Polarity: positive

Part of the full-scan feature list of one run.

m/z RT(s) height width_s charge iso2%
113.963 795 2.7e1 5 - -
526.435 795 2.1e1 5 - -
184.983 797 5.8e1 10 - -
110.015 797 3.5e1 7 - -
140.992 797 3.5e1 8 - -
419.268 797 2.1e1 4 - -
157.084 797 2.0e1 10 - -
143.961 799 4.8e1 7 - -
182.960 799 4.5e1 5 - -
142.992 799 1.6e1 6 - -
243.883 799 3.1e1 12 - -
142.987 799 1.8e1 6 - -
112.515 800 3.1e1 15 - -
245.877 800 1.7e1 4 - -
338.272 801 4.2e1 5 - -
457.228 801 5.5e1 5 - -
487.349 803 5.3e1 13 - -
143.957 803 5.1e1 3 - -
639.103 803 1.7e1 5 - -
113.963 803 2.6e1 12 - -
338.277 803 2.5e1 4 - -
110.014 803 1.9e1 6 - -
111.516 804 4.8e1 5 - -
182.966 804 4.0e1 4 - -
263.235 804 2.7e1 3 - -
113.014 804 2.7e1 15 - -
186.974 805 3.2e1 3 - -
482.415 805 2.0e1 3 - -
101.069 805 2.7e1 24 - -
223.981 805 2.6e1 12 - -
271.097 806 2.7e1 4 - -
304.975 806 2.6e1 6 - -
484.269 806 2.5e1 4 - -
512.226 806 1.9e1 5 - -
457.223 806 3.9e1 5 - -
578.188 807 4.1e1 6 - -
417.236 807 3.4e1 9 - -
526.423 807 2.7e1 8 - -
542.193 807 2.5e1 4 - -
145.953 807 2.0e1 5 - -
336.322 807 1.7e1 4 - -
115.966 807 2.7e1 7 - -
291.602 807 1.8e1 4 - -
540.183 808 5.4e1 9 - -
184.984 808 4.8e1 6 - -
473.256 808 3.1e1 5 - -
115.962 808 2.8e1 9 - -
157.081 808 2.4e1 6 - -
141.979 809 4.0e1 6 - -
536.187 809 3.6e1 3 - -
967.539 809 2.0e1 11 - -
302.976 809 8.2e1 14 - -
271.093 809 3.3e1 6 1 -
538.190 809 2.5e1 4 - -
241.884 810 2.2e1 6 - -
143.957 810 4.1e1 5 - -
1021.447 810 3.6e1 11 - -
988.520 810 3.1e1 7 - -
537.181 811 5.7e1 10 - -
536.177 811 3.4e1 3 - -
154.967 811 2.4e1 11 - -
270.090 811 7.6e1 7 - -
466.257 812 8.6e1 13 - -
302.972 812 7.7e1 12 - -
290.604 812 5.5e1 14 - -
443.330 812 5.1e1 17 - -
473.262 812 3.7e1 5 - -
304.964 812 3.5e1 2 - -
685.110 812 1.8e1 4 - -
578.185 812 4.4e1 6 - -
270.094 813 7.3e1 5 2 -
425.210 813 1.9e1 4 - -
138.971 813 1.7e1 5 - -
1022.455 813 1.5e1 8 - -
271.595 813 1.5e1 6 - -
541.178 814 6.4e1 18 - -
537.178 814 6.1e1 5 - -
917.510 814 2.2e1 6 - -
531.237 814 2.5e1 4 - -
641.125 814 2.0e1 6 - -
140.994 815 4.5e1 16 - -
113.016 815 3.4e1 9 - -
291.609 815 2.4e1 6 - -
607.171 815 1.9e1 5 - -
987.505 815 3.6e1 4 - -
271.097 815 3.6e1 5 - -
110.014 816 2.5e1 2 - -
484.270 817 2.2e1 4 - -
100.009 817 2.1e1 22 - -
270.095 817 5.0e1 5 - -
182.960 817 4.1e1 7 - -
158.959 817 1.9e1 4 - -
639.137 818 2.0e1 3 - -
483.272 819 5.3e1 3 - -
399.301 819 2.4e1 7 - -
184.985 819 5.9e1 8 1 -
112.515 819 3.6e1 13 - -
186.974 820 3.4e1 5 - -
110.017 820 2.0e1 8 - -
157.080 820 1.7e1 4 - -
140.952 820 1.6e1 8 - -
399.297 821 2.1e1 4 - -
337.275 822 5.5e1 5 - -
144.977 822 1.9e1 4 - -
140.995 822 3.7e1 3 - -
223.985 822 3.4e1 15 - -
112.516 823 2.1e1 3 - -
101.070 823 2.0e1 10 - -
154.963 823 1.7e1 3 - -
457.230 824 3.6e1 4 - -
165.985 824 2.0e1 8 - -
141.956 824 3.0e1 6 - -
145.951 824 2.3e1 9 - -
487.338 825 1.8e1 6 - -
186.975 826 4.0e1 10 - -
243.878 826 3.5e1 6 - -
376.312 826 4.4e1 3 - -
399.306 826 2.8e1 6 - -
145.954 826 2.4e1 5 - -
336.318 827 4.9e1 7 - -
337.275 827 4.1e1 6 - -
113.013 828 3.1e1 25 - -
443.333 828 2.1e1 3 - -
263.235 828 2.0e1 11 - -
747.426 828 4.7e1 7 - -
545.378 828 3.9e1 7 - -
546.379 828 2.3e1 5 - -
742.466 828 1.8e1 4 - -
512.411 829 2.3e1 7 - -
142.988 829 2.3e1 4 - -
184.981 829 6.0e1 6 - -
337.270 829 4.7e1 8 - -
154.969 829 1.8e1 7 - -
113.964 830 2.2e1 3 - -
158.963 830 2.2e1 4 - -
138.975 830 1.9e1 6 - -
280.262 831 4.3e1 5 - -
473.344 831 4.1e1 5 - -
263.231 831 3.4e1 5 - -
241.880 831 1.9e1 4 - -
143.960 832 6.7e1 4 - -
429.312 832 6.3e1 5 - -
145.951 832 3.4e1 4 - -
424.383 832 2.4e1 6 - -
140.994 833 4.1e1 16 - -
443.313 833 2.3e1 6 - -
182.963 834 5.4e1 3 - -
473.333 834 1.9e1 2 - -
115.962 834 2.6e1 11 - -
341.258 835 3.6e1 5 - -
112.514 835 3.4e1 13 - -
143.957 835 5.9e1 18 - -
100.009 835 2.7e1 10 - -
399.306 836 2.4e1 4 - -
284.910 836 1.9e1 7 - -
337.273 837 3.0e1 8 - -
141.954 837 2.8e1 4 - -
457.229 837 2.5e1 10 - -
113.964 837 1.7e1 8 - -
241.885 838 2.5e1 11 - -
184.983 839 7.0e1 16 - -
241.881 839 2.4e1 6 - -
243.884 839 4.5e1 3 - -
158.958 839 2.1e1 7 - -
110.018 840 2.1e1 9 - -
578.539 840 1.6e1 8 - -
578.558 841 1.6e1 9 - -
536.506 841 1.6e1 3 - -
606.600 842 1.7e1 4 - -
144.980 842 1.6e1 4 - -
592.568 842 1.6e1 7 - -
157.081 843 2.4e1 7 - -
158.961 843 2.1e1 5 - -
141.954 843 3.0e1 6 - -
184.985 844 7.1e1 5 - -
110.015 844 1.9e1 4 - -
186.977 845 4.3e1 12 - -
466.431 845 1.8e1 5 - -
485.104 845 3.9e1 4 - -
486.104 845 2.3e1 6 - -
417.239 845 2.2e1 10 - -
263.233 845 2.1e1 4 - -
795.524 845 1.5e1 5 - -
355.277 846 1.9e1 3 - -
112.514 846 3.1e1 12 - -
145.949 846 2.9e1 5 - -
101.070 847 2.9e1 6 - -
443.321 847 1.9e1 6 - -
182.958 847 4.4e1 4 - -
113.964 847 2.1e1 3 - -
100.008 847 2.0e1 7 - -
138.967 847 1.7e1 5 - -
374.297 849 5.4e1 3 - -
115.961 849 2.5e1 7 - -
478.426 849 1.6e1 7 - -
336.154 850 5.4e1 6 - -
332.143 850 3.3e1 5 - -
443.331 850 2.6e1 8 - -
270.082 850 2.3e1 2 - -
457.216 850 2.2e1 3 - -
552.540 850 2.0e1 4 - -
338.145 851 4.1e1 4 - -
337.271 851 2.2e1 3 - -
599.400 851 1.9e1 5 - -
137.965 851 1.6e1 5 - -
145.952 851 2.0e1 4 - -
550.511 851 1.6e1 4 - -
223.990 852 3.4e1 5 - -
100.011 852 2.1e1 5 - -
728.475 853 3.2e1 7 - -
182.961 854 5.6e1 27 - -
335.254 854 2.6e1 6 - -
497.309 854 4.6e1 6 - -
384.190 854 3.5e1 3 - -
457.228 854 1.8e1 4 - -
711.458 855 8.6e1 7 - -
549.410 855 6.2e1 6 - -
271.083 855 3.2e1 7 - -
550.398 855 2.8e1 5 - -
165.983 855 2.1e1 4 - -
554.550 855 1.8e1 4 - -
602.559 855 1.5e1 4 - -
711.449 856 7.7e1 5 - -
243.883 856 4.5e1 13 - -
157.082 856 2.7e1 10 - -
184.981 857 5.7e1 7 - -
575.399 857 2.4e1 11 - -
284.900 857 1.6e1 3 - -
141.979 857 3.4e1 6 - -
520.494 857 2.0e1 5 - -
735.442 858 2.7e1 3 - -
506.459 858 2.0e1 3 - -
566.554 858 1.9e1 7 - -
600.408 859 7.1e1 3 - -
617.414 859 6.6e1 4 - -
538.521 859 2.5e1 3 - -
592.575 859 2.0e1 5 - -
599.395 859 7.8e1 4 - -
617.406 859 7.7e1 5 - -
634.402 859 4.7e1 4 - -
615.386 859 4.2e1 5 - -
271.088 859 2.5e1 3 - -
270.591 859 2.1e1 4 - -
548.522 859 2.0e1 6 - -
606.582 859 1.9e1 5 - -
616.402 860 5.5e1 5 - -
115.963 860 3.1e1 15 - -
578.190 860 2.0e1 4 - -
100.011 860 1.8e1 4 - -
452.412 861 1.8e1 7 - -
508.481 861 1.8e1 6 - -
464.411 861 1.7e1 3 - -
311.256 862 8.1e1 8 - -
639.104 862 2.5e1 4 - -
540.192 862 2.4e1 4 - -
576.529 862 1.8e1 4 - -
536.191 862 1.5e1 5 - -
527.224 862 3.2e1 5 - -
634.628 862 1.6e1 2 - -
111.518 863 5.7e1 78 - -
537.188 863 2.5e1 7 - -
492.444 863 2.2e1 5 - -
478.436 863 2.1e1 6 - -
632.594 863 1.8e1 5 - -
141.968 863 4.1e1 5 - -
312.259 863 2.7e1 5 - -
448.252 864 8.0e1 6 - -
290.606 864 2.0e1 7 2 -
506.250 864 8.3e1 23 - -
618.592 864 2.0e1 3 - -
538.513 864 1.9e1 3 - -
138.973 864 1.9e1 11 - -
470.464 864 1.7e1 3 - -
142.987 865 2.5e1 6 - -
520.480 865 2.1e1 3 - -
526.415 865 1.5e1 3 - -
140.990 865 4.4e1 5 - -
524.508 865 1.9e1 5 - -
270.090 866 7.3e1 10 - -
184.984 866 6.5e1 12 - -
527.213 866 3.2e1 6 - -
302.973 866 2.6e1 3 - -
594.585 866 2.5e1 11 - -
641.123 866 1.7e1 4 - -
490.437 866 1.7e1 6 - -
399.307 866 3.2e1 6 - -
608.609 866 1.7e1 10 - -
566.562 867 2.1e1 4 - -
144.983 867 1.6e1 10 - -
580.203 867 1.8e1 5 - -
270.093 868 7.8e1 10 - -
243.881 868 5.2e1 9 - -
186.976 868 3.1e1 3 - -
564.535 868 2.5e1 7 - -
110.015 868 1.6e1 9 - -
483.266 868 3.4e1 12 - -
480.454 869 2.9e1 7 - -
632.589 869 1.5e1 8 - -
685.118 869 2.2e1 7 - -
100.009 869 2.1e1 9 - -
578.190 869 1.9e1 3 - -
271.095 870 3.8e1 4 - -
270.599 870 2.6e1 11 - -
987.506 870 2.2e1 6 - -
646.627 870 1.8e1 7 - -
965.504 870 1.8e1 4 - -
454.435 870 1.8e1 10 - -
641.107 870 1.6e1 3 - -
290.608 870 1.7e1 4 - -
464.421 870 1.6e1 4 - -
367.179 871 3.6e1 3 - -
639.121 871 2.6e1 9 - -
520.486 871 1.8e1 4 - -
527.225 871 3.7e1 9 - -
542.183 871 3.4e1 4 - -
542.198 872 4.6e1 9 - -
550.515 872 3.4e1 4 - -
101.071 872 2.9e1 10 - -
554.549 872 2.4e1 6 - -
588.525 872 1.6e1 5 - -
539.179 872 8.8e1 9 - -
182.958 872 4.1e1 7 - -
566.550 872 2.6e1 6 - -
490.423 872 1.9e1 4 - -
576.534 872 1.5e1 7 - -
543.177 873 3.9e1 7 - -
145.956 873 2.6e1 9 - -
142.984 873 2.1e1 3 - -
449.249 873 5.1e1 7 - -
494.459 873 3.0e1 9 - -
578.190 873 2.2e1 5 - -
687.113 873 1.8e1 5 - -
450.271 873 1.8e1 7 - -
609.183 873 1.7e1 5 - -
576.544 874 2.3e1 3 - -
245.882 874 2.2e1 5 - -
271.091 874 3.3e1 5 - -
641.106 874 1.8e1 6 - -
184.981 875 5.8e1 4 - -
449.260 875 5.3e1 9 - -
480.451 875 3.0e1 3 - -
494.467 875 3.1e1 5 - -
291.609 875 2.1e1 6 1 -
241.884 875 1.5e1 3 - -
483.266 876 2.8e1 6 - -
562.520 876 2.5e1 4 - -
610.615 876 1.8e1 3 - -
580.572 877 3.4e1 19 - -
142.986 877 2.2e1 6 - -
223.991 877 3.6e1 3 - -
540.197 877 3.5e1 3 - -
588.552 877 1.9e1 4 - -
650.639 877 1.7e1 3 - -
468.271 877 1.6e1 6 - -
485.287 878 6.9e1 9 - -
223.984 878 3.9e1 28 - -
538.517 878 2.9e1 4 - -
622.618 878 2.3e1 5 - -
522.499 878 2.3e1 6 - -
658.618 878 1.8e1 3 - -
605.580 878 1.5e1 10 - -
508.271 878 6.7e1 3 - -
257.266 878 6.2e1 4 - -
186.976 878 3.3e1 7 - -
478.426 878 2.4e1 3 - -
564.540 879 2.8e1 15 - -
532.486 879 2.7e1 5 - -
527.233 879 2.6e1 4 - -
520.482 879 3.2e1 4 - -
304.972 879 2.5e1 5 - -
516.450 879 1.7e1 4 - -
678.679 879 1.7e1 4 - -
529.239 880 3.6e1 7 - -
554.541 880 2.4e1 6 - -
574.526 880 2.0e1 7 - -
302.973 881 5.6e1 10 - -
550.523 881 3.3e1 8 - -
641.119 881 2.8e1 5 - -
682.157 881 1.6e1 3 - -
654.326 881 8.0e1 4 1 -
482.452 881 3.0e1 5 - -
271.096 881 2.3e1 4 - -
512.510 881 2.2e1 6 - -
582.225 881 2.0e1 3 - -
668.342 881 1.7e1 4 - -
660.288 882 7.1e1 6 - -
367.620 882 2.5e1 3 - -
526.524 882 2.2e1 4 - -
509.272 882 2.2e1 4 - -
569.567 882 1.8e1 6 - -
607.593 882 1.7e1 6 - -
636.622 882 2.5e1 5 - -
115.966 882 1.9e1 5 - -
604.571 883 3.0e1 9 - -
540.527 883 2.6e1 4 - -
527.505 883 1.8e1 4 - -
101.068 883 2.8e1 7 - -
602.555 883 2.2e1 6 - -
529.384 883 1.8e1 5 - -
470.459 883 1.6e1 4 - -
